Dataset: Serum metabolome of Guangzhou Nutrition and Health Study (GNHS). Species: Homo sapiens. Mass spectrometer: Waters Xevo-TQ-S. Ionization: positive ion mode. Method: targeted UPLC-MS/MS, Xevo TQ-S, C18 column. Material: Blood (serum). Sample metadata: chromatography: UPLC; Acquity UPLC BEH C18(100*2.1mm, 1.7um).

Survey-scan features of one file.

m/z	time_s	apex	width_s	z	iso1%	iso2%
324.000	259	1.3e4	4	-	-	-
318.100	262	6.8e3	2	-	-	-
309.100	263	1.9e4	2	-	-	-
324.000	266	1.1e4	1	-	-	-
406.990	266	1.5e6	3	-	-	-
296.000	266	6.4e3	3	-	-	-
404.100	267	1.4e6	3	-	-	-
290.000	270	3.4e3	1	-	-	-
309.100	270	1.8e4	1	-	-	-
324.000	271	1.3e5	3	-	-	-
324.100	271	3.9e4	4	-	-	-
131.900	272	2.1e4	5	-	-	-
296.000	274	5.0e3	1	-	-	-
406.990	274	2.3e4	2	-	-	-
432.000	275	6.6e3	3	-	-	-
318.100	275	2.9e4	1	-	-	-
309.100	276	4.1e5	4	-	-	-
290.000	277	1.7e4	1	-	-	-
131.900	278	9.2e3	2	-	-	-
489.200	278	3.7e4	5	-	-	-
404.100	278	9.5e3	1	-	-	-
301.100	279	2.9e5	6	-	-	-
406.990	279	1.4e4	1	-	-	-
367.200	280	8.3e3	3	-	-	-
318.100	280	2.0e5	3	-	-	-
324.100	280	2.7e4	1	-	-	-
432.000	280	1.5e4	2	-	-	-
406.990	281	9.2e3	4	-	-	-
296.000	282	3.6e4	2	-	-	-
324.100	284	1.6e4	1	-	-	-
344.100	287	1.5e4	3	-	-	-
324.100	288	4.9e4	1	-	-	-
290.000	288	1.5e4	4	-	-	-
432.000	289	2.2e4	1	-	-	-
518.200	290	6.3e4	2	-	-	-
309.100	291	2.7e4	3	-	-	-
324.100	293	1.6e4	2	-	-	-
432.000	293	2.6e4	2	-	-	-
404.100	293	6.6e3	3	-	-	-
318.100	294	4.3e4	3	-	-	-
362.100	295	2.8e4	3	-	-	-
131.900	295	6.8e3	5	-	-	-
